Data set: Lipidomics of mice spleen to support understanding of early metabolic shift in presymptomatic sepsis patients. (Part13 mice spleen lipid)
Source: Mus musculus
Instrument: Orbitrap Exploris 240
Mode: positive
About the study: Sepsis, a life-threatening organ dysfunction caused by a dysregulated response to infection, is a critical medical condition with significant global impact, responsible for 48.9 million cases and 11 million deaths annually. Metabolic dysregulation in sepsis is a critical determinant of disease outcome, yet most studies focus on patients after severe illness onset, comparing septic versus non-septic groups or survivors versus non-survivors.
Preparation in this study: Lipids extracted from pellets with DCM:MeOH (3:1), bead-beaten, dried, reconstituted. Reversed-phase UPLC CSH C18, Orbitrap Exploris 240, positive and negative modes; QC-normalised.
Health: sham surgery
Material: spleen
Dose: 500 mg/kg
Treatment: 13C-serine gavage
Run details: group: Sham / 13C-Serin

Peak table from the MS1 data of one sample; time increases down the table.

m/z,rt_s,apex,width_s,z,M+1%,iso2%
515.446,845,1.7e5,3,-,-,-
653.548,846,5.6e5,4,1,48,-
648.593,846,4.3e5,4,-,-,-
1140.213,846,3.6e5,5,1,101,-
1357.255,846,3.5e5,7,-,-,-
631.565,846,3.4e5,3,-,-,-
669.522,846,3.1e5,3,-,-,-
833.606,846,2.4e5,5,-,-,-
793.614,846,2.3e5,3,-,-,-
1399.993,846,1.7e5,11,-,-,-
1144.273,846,2.0e6,3,1,113,102
634.614,846,6.8e5,4,1,59,-
1252.224,846,5.7e5,5,1,99,48
1143.265,846,4.3e5,3,-,-,-
656.596,846,4.3e5,3,-,-,-
758.605,846,4.0e5,5,1,42,-
852.685,846,3.6e5,5,1,45,-
670.611,846,3.4e5,3,-,-,-
884.713,846,3.2e5,5,1,57,-
1308.295,846,2.8e5,7,-,-,-
707.703,846,2.5e5,3,-,-,-
1100.216,846,2.1e5,8,-,-,-
1166.284,846,1.8e5,4,-,-,-
666.640,846,1.8e5,3,-,-,-
1206.302,847,1.6e6,3,1,118,-
1134.254,847,1.5e6,5,-,-,-
1158.287,847,1.5e6,3,1,109,-
1137.253,847,1.0e6,5,-,-,-
648.629,847,7.3e5,4,1,55,-
1262.358,847,6.0e5,3,-,-,-
686.440,847,5.9e5,35,-,-,-
1138.172,847,5.9e5,4,1,95,-
1137.172,847,5.0e5,3,-,-,-
1250.226,847,4.3e5,5,1,103,-
1371.270,847,3.4e5,7,-,-,-
982.252,847,3.3e5,5,1,66,81
1157.269,847,3.2e5,4,-,-,-
674.607,847,2.8e5,5,-,-,-
1101.218,847,2.4e5,7,1,74,-
1418.280,847,2.2e5,11,1,122,-
630.581,847,2.1e5,4,-,-,-
1307.290,847,1.8e5,5,-,-,-
1190.313,848,1.1e6,5,1,106,106
1263.356,848,7.8e5,3,1,104,-
1332.225,848,6.9e5,12,-,-,-
1024.341,848,6.2e5,3,1,90,69
1053.372,848,4.3e5,3,1,88,-
1052.373,848,3.3e5,3,-,-,-
1155.184,848,2.9e5,5,1,108,-
740.555,848,2.7e5,11,-,-,-
1158.183,848,2.5e5,4,-,-,-
854.700,848,2.3e5,6,1,61,-
470.369,848,2.0e5,12,-,-,-
679.563,848,2.0e5,3,-,-,-
258.098,848,1.8e5,12,-,-,-
1228.222,848,1.7e5,3,-,-,-
514.395,848,1.6e5,12,-,-,-
820.663,848,1.2e6,4,1,59,-
1148.324,848,2.9e5,3,-,-,-
608.598,848,2.6e5,4,-,-,-
759.568,848,2.4e5,11,-,-,-
549.507,848,2.3e5,11,-,-,-
1349.153,848,2.2e5,4,-,-,-
1142.194,848,2.1e5,5,-,-,-
528.410,848,2.0e5,12,-,-,-
572.437,848,2.0e5,12,-,-,-
721.507,848,1.9e5,9,-,-,-
774.565,848,1.7e5,9,-,-,-
696.650,848,1.6e5,12,-,-,-
798.682,849,1.8e6,4,1,52,20
1218.255,849,1.4e6,4,1,100,-
1206.231,849,1.4e6,4,1,60,-
685.436,849,1.4e6,33,-,-,-
1222.254,849,6.3e5,3,-,-,-
690.603,849,4.5e5,3,-,-,-
1294.287,849,2.5e5,5,-,-,-
1253.328,849,2.2e5,3,-,-,-
1358.255,849,2.1e5,8,-,-,-
1296.282,849,1.9e5,4,-,-,-
1151.310,849,1.9e5,6,-,-,-
558.422,849,1.6e5,11,-,-,-
1225.301,850,1.5e6,11,1,108,74
1224.300,850,1.2e6,4,-,-,-
1325.321,850,7.3e5,14,1,61,44
770.259,850,6.1e5,3,1,68,64
1202.226,850,4.0e5,3,1,101,-
424.363,850,2.1e5,12,-,-,-
1372.268,850,1.8e5,5,-,-,-
888.303,850,9.9e5,4,-,-,-
889.304,850,9.6e5,3,1,78,48
844.679,850,8.3e5,7,1,69,-
1285.365,850,2.5e5,3,-,-,-
751.561,851,3.8e5,17,1,67,-
299.062,852,9.1e5,4,-,-,-
610.625,852,3.9e5,18,-,-,-
841.716,852,3.5e5,6,-,-,-
740.640,852,2.7e5,12,-,-,-
1140.731,852,2.0e6,4,1,76,26
1316.292,852,2.0e6,4,1,117,100
1294.164,852,1.9e6,3,1,106,-
1294.566,852,1.8e6,3,-,-,-
203.086,852,1.7e6,3,-,-,-
1296.524,852,1.6e6,3,1,81,-
758.258,852,1.5e6,3,-,-,-
1315.293,852,1.4e6,4,-,-,-
759.260,852,1.3e6,3,1,70,-
1280.366,852,1.1e6,10,1,109,-
359.029,852,1.0e6,3,-,-,-
1067.643,852,1.0e6,3,1,98,-
1261.327,852,9.9e5,3,-,-,-
355.070,852,6.9e5,4,-,-,-
1309.379,852,5.1e5,3,1,128,-
283.175,852,5.0e5,3,-,-,-
323.847,852,4.9e5,3,2,62,-
736.500,852,4.7e5,3,-,-,-
324.096,852,4.6e5,3,-,-,-
227.451,852,4.3e5,4,-,-,-
323.597,852,4.3e5,3,-,-,-
285.010,852,4.0e5,3,-,-,-
736.586,852,3.6e5,3,-,-,-
268.978,852,3.4e5,5,-,-,-
484.384,852,3.2e5,18,-,-,-
324.335,852,3.0e5,3,-,-,-
239.149,852,2.9e5,23,-,-,-
1335.392,853,1.9e6,5,-,-,-
1296.202,853,1.8e6,3,1,65,-
1321.378,853,1.5e6,3,-,-,-
905.668,853,5.9e5,4,-,-,-
1279.343,853,4.9e5,3,-,-,-
361.366,853,4.8e5,4,-,-,-
324.085,853,4.7e5,3,-,-,-
818.664,853,3.9e5,5,-,-,-
496.421,853,3.0e5,8,-,-,-
520.333,853,2.4e5,14,-,-,-
837.682,854,1.6e6,5,1,82,-
1357.318,854,5.5e5,7,-,-,-
1282.367,854,1.2e6,10,1,82,54
1200.071,854,9.2e5,3,1,76,-
603.533,854,6.7e5,3,-,-,-
677.486,855,4.5e5,3,-,-,-
1148.316,855,4.1e5,5,1,93,89
1414.376,855,2.9e5,7,-,-,-
1391.189,855,2.1e5,7,-,-,-
1284.277,855,2.0e5,5,-,-,-
396.332,855,2.0e5,3,-,-,-
514.395,855,1.6e5,11,-,-,-
656.619,856,2.1e6,3,1,41,11
642.603,856,1.8e6,3,1,43,-
687.515,856,1.3e6,4,1,49,-
597.545,856,1.2e6,3,1,45,-
341.305,856,1.1e6,4,-,-,-
313.274,856,1.1e6,3,-,-,-
1232.040,856,9.5e5,3,1,79,-
1272.258,856,7.0e5,7,-,-,-
1211.111,856,5.6e5,3,-,-,-
565.567,856,5.3e5,53,1,42,-
749.485,856,3.8e5,4,-,-,-
704.508,856,3.5e5,4,-,-,-
755.502,856,3.3e5,3,-,-,-
817.471,856,3.1e5,3,-,-,-
665.461,856,2.7e5,3,-,-,-
1278.407,856,2.2e5,3,-,-,-
760.223,856,2.0e5,16,-,-,-
628.551,856,1.9e5,8,-,-,-
685.204,856,1.7e5,9,-,-,-
1326.322,856,1.3e6,4,1,52,-
750.408,856,1.1e6,4,1,55,51
670.635,856,6.1e5,4,-,-,-
1309.302,856,5.1e5,4,1,77,59
674.609,856,3.1e5,3,-,-,-
950.802,856,2.8e5,11,-,-,-
710.393,856,2.1e5,7,-,-,-
748.545,856,1.7e5,6,-,-,-
778.590,857,5.7e5,9,1,61,-
1084.305,857,4.1e5,5,-,-,-
1098.320,857,3.1e5,4,-,-,-
1342.334,857,2.9e5,5,1,77,56
1268.341,857,2.1e5,12,-,-,-
660.489,857,1.9e5,20,-,-,-
1113.339,858,1.4e6,4,-,-,-
1112.340,858,1.0e6,4,-,-,-
640.588,858,9.4e5,5,1,40,-
1085.306,858,4.6e5,4,1,102,62
1100.325,858,4.3e5,4,1,89,47
1099.326,858,3.6e5,5,-,-,-
1160.285,858,3.4e5,8,1,84,41
1242.082,858,2.6e5,3,1,93,-
424.363,858,2.5e5,66,-,-,-
699.256,858,2.1e5,18,-,-,-
1341.333,858,2.0e5,4,-,-,-
628.195,858,1.9e5,16,-,-,-
1477.342,858,1.6e5,11,-,-,-
1156.388,858,1.5e6,4,1,97,80
1142.384,858,1.4e6,4,1,109,108
721.596,858,1.4e6,4,1,51,-
1155.382,858,1.0e6,4,-,-,-
716.640,858,8.8e5,4,1,62,-
894.695,858,8.8e5,4,1,53,26
645.544,858,6.3e5,5,1,50,-
1115.515,858,5.8e5,3,1,87,-
1115.482,858,5.1e5,3,-,-,-
1141.366,858,3.8e5,3,-,-,-
661.517,858,3.2e5,3,-,-,-
681.603,858,2.9e5,3,-,-,-
1039.265,858,2.7e5,3,-,-,-
1123.241,858,2.6e5,9,-,-,-
804.489,858,2.6e5,84,-,-,-
666.604,859,2.6e5,5,-,-,-
671.558,859,2.1e5,3,-,-,-
781.582,859,1.9e5,16,2,76,-
667.690,859,1.8e5,7,-,-,-
1186.358,859,9.4e5,3,1,100,-
786.640,859,3.1e5,3,-,-,-
1147.268,859,2.8e5,10,-,-,-
950.285,859,2.7e5,3,1,83,84
744.593,860,1.3e6,4,1,57,14
749.548,860,6.6e5,4,-,-,-
1011.325,860,5.5e5,3,1,88,52
1010.324,860,5.1e5,3,-,-,-
1281.307,860,3.2e5,3,1,103,-
765.522,860,2.9e5,3,1,57,-
772.622,860,2.8e5,5,-,-,-
800.655,860,2.7e5,3,-,-,-
1284.290,860,2.2e5,5,-,-,-
727.566,860,2.2e5,3,-,-,-
774.357,861,5.8e5,3,1,45,-
1280.307,861,2.4e5,3,-,-,-
1371.270,861,2.1e5,10,-,-,-
728.569,861,1.8e5,5,-,-,-
784.666,862,1.8e5,7,1,54,-
580.603,862,1.7e5,3,-,-,-
707.704,863,1.9e6,4,1,54,22
772.274,863,1.0e6,4,1,72,58
1318.232,863,1.0e6,3,1,95,62
693.690,863,4.5e5,4,1,58,-
706.683,863,3.3e5,3,-,-,-
749.750,863,3.0e5,3,1,52,-
735.733,863,2.2e5,4,-,-,-
738.597,863,2.1e5,3,-,-,-
629.551,863,1.9e5,7,-,-,-
732.582,863,1.9e5,4,-,-,-
870.695,863,4.4e5,5,1,57,-
948.306,863,1.9e5,3,1,81,-
1280.368,863,1.7e5,3,-,-,-
892.244,864,1.7e6,4,1,85,69
695.703,864,1.4e6,4,1,53,18
604.603,864,1.3e6,4,1,45,19
656.583,864,3.9e5,10,1,51,-
1177.210,864,3.8e5,5,1,92,58
1232.274,864,3.7e5,3,1,105,101
1176.211,864,2.9e5,4,-,-,-
681.689,864,2.7e5,3,-,-,-
1281.372,864,2.4e5,5,1,81,-
661.538,864,2.1e5,5,-,-,-
712.645,864,1.9e5,8,-,-,-
902.664,864,1.8e5,5,-,-,-
1306.398,864,1.7e5,6,-,-,-
660.570,865,3.9e5,4,1,51,-
850.654,865,3.8e5,4,1,62,39
794.688,865,3.3e5,3,1,60,-
1248.328,865,1.7e5,6,-,-,-
885.787,865,1.7e5,3,-,-,-
224.128,865,3.7e5,51,-,-,-
817.715,865,3.6e5,5,-,-,-
1476.241,865,3.5e5,27,1,142,-
698.255,865,2.7e5,22,-,-,-
1206.293,866,2.1e6,5,-,-,-
906.260,866,2.1e6,3,1,76,72
1263.356,866,1.2e6,4,1,106,81
388.254,866,3.2e5,72,-,-,-
556.442,866,2.7e5,212,-,-,-
426.343,866,2.2e5,17,-,-,-
1307.400,866,2.2e5,7,1,109,94
616.463,866,2.1e5,21,-,-,-
1250.326,866,1.9e5,9,-,-,-
798.262,866,1.8e5,8,-,-,-
584.473,866,1.8e5,10,-,-,-
1262.355,867,8.8e5,5,-,-,-
1333.344,867,5.6e5,4,1,76,-
1112.339,867,5.0e5,3,1,84,-
1354.351,867,4.8e5,3,1,115,-
355.070,867,4.7e5,3,-,-,-
758.222,867,4.0e5,3,-,-,-
526.431,867,3.9e5,440,-,-,-
299.062,867,3.8e5,5,-,-,-
819.262,867,3.7e5,3,1,67,-
681.484,867,3.1e5,18,-,-,-
1353.360,867,2.9e5,3,-,-,-
521.328,867,2.7e5,5,-,-,-
985.232,867,2.3e5,7,-,-,-
936.568,867,2.2e5,14,-,-,-
1103.213,867,2.2e5,7,-,-,-
1468.450,867,2.1e5,3,1,106,-
572.437,867,2.0e5,68,-,-,-
667.691,867,1.9e5,14,-,-,-
832.505,867,1.7e5,8,-,-,-
354.285,867,1.7e5,14,-,-,-
1391.311,867,2.1e6,3,1,66,44
1382.290,867,1.7e6,26,1,136,-
1369.166,867,1.7e6,3,1,97,82
1370.604,867,1.5e6,3,1,71,-
1409.409,867,1.3e6,4,-,-,-
1389.308,867,1.3e6,4,1,112,-
1368.165,867,1.1e6,3,-,-,-
1368.604,867,9.4e5,4,-,-,-
1395.397,867,7.2e5,4,-,-,-
1335.347,867,6.3e5,3,1,83,-
1369.102,867,6.0e5,3,2,235,-
203.086,867,5.4e5,4,-,-,-
359.028,867,5.0e5,4,-,-,-
1479.242,867,5.0e5,26,1,71,46
1369.664,867,4.6e5,3,-,-,-
1439.462,867,4.3e5,3,1,64,70
1373.600,867,4.3e5,3,-,-,-
818.261,867,4.3e5,3,-,-,-
1126.391,867,4.1e5,3,1,113,104
482.405,867,3.7e5,421,-,-,-
268.978,867,3.2e5,3,-,-,-
1333.222,867,2.9e5,11,-,-,-
1419.386,867,2.8e5,3,-,-,-
1098.358,867,2.6e5,3,1,101,72
332.331,867,2.5e5,6,-,-,-
342.602,867,2.5e5,3,-,-,-
297.083,867,2.5e5,8,-,-,-
342.103,867,2.4e5,3,-,-,-
1438.454,867,2.3e5,3,-,-,-
220.935,867,2.2e5,57,-,-,-
600.468,867,2.1e5,8,-,-,-
342.339,867,1.8e5,3,-,-,-
658.511,867,1.8e5,49,-,-,-
227.175,867,1.7e5,7,-,-,-
893.544,867,1.7e5,8,-,-,-
212.143,867,1.7e5,7,-,-,-
342.588,867,1.6e5,3,-,-,-
1383.397,868,3.8e5,3,1,114,65
1382.395,868,2.6e5,3,-,-,-
1084.308,868,2.6e5,5,-,-,-
1354.258,868,2.5e5,16,-,-,-
440.358,868,2.2e5,355,-,-,-
543.340,868,2.0e5,14,-,-,-
646.473,868,2.0e5,4,-,-,-
342.353,868,2.0e5,3,-,-,-
1394.402,868,1.8e5,3,-,-,-
327.201,868,1.8e5,8,-,-,-
356.909,868,1.7e5,12,-,-,-
549.507,869,2.6e5,25,-,-,-
1100.213,869,2.9e5,6,1,90,97
829.717,869,2.7e5,5,-,-,-
1296.282,870,3.0e5,20,-,-,-
830.701,870,2.7e5,7,1,44,-
1040.245,871,4.4e5,3,1,95,85
1234.364,872,2.7e5,3,1,97,-
1307.287,872,1.6e5,8,-,-,-
1322.323,873,1.8e6,18,1,129,-
1308.300,873,3.0e5,19,-,-,-
569.434,873,2.6e5,17,-,-,-
962.322,873,5.7e5,3,1,95,73
1328.320,873,3.5e5,9,-,-,-
650.645,874,1.5e6,4,1,60,27
672.627,874,7.3e5,4,1,58,26
723.734,874,3.0e5,4,-,-,-
1370.279,874,2.9e5,6,-,-,-
1368.276,874,1.9e5,5,1,107,-
1358.312,875,7.8e5,23,-,-,-
1297.282,875,2.1e5,9,1,68,-
890.319,875,2.0e6,3,1,76,68
1230.404,875,1.1e6,4,1,107,101
1229.400,875,8.2e5,3,-,-,-
844.277,875,3.9e5,4,1,69,80
1273.258,875,3.2e5,16,1,29,-
203.086,875,3.2e5,4,-,-,-
299.062,875,3.2e5,4,-,-,-
359.029,875,3.0e5,3,-,-,-
1215.385,875,2.9e5,4,-,-,-
774.566,875,2.7e5,4,-,-,-
624.630,875,2.5e5,4,1,55,-
528.411,875,2.5e5,123,-,-,-
1294.285,875,2.4e5,18,1,128,-
765.575,875,2.2e5,9,-,-,-
1216.400,876,1.6e6,3,1,99,103
1431.376,876,2.3e5,3,-,-,-
1112.290,876,2.2e5,3,-,-,-
839.624,876,1.7e5,18,-,-,-
704.516,876,1.6e5,20,-,-,-
1355.338,876,2.5e5,5,-,-,-
1354.335,876,1.8e5,5,-,-,-
1204.314,877,1.5e6,4,1,114,-
1260.375,877,5.4e5,3,1,100,-
832.278,877,4.9e5,3,-,-,-
1130.332,877,4.4e5,4,1,107,83
833.279,877,4.3e5,3,1,78,48
1248.337,877,2.7e5,4,1,91,79
705.579,877,1.7e5,4,-,-,-
1247.339,877,1.7e5,3,-,-,-
1262.362,878,1.4e6,5,1,114,100
1234.322,878,1.6e5,5,1,115,-
848.516,878,2.3e5,126,-,-,-
1084.346,879,2.7e5,3,1,100,108
636.629,880,1.4e6,4,1,49,-
658.611,880,1.1e6,4,1,43,18
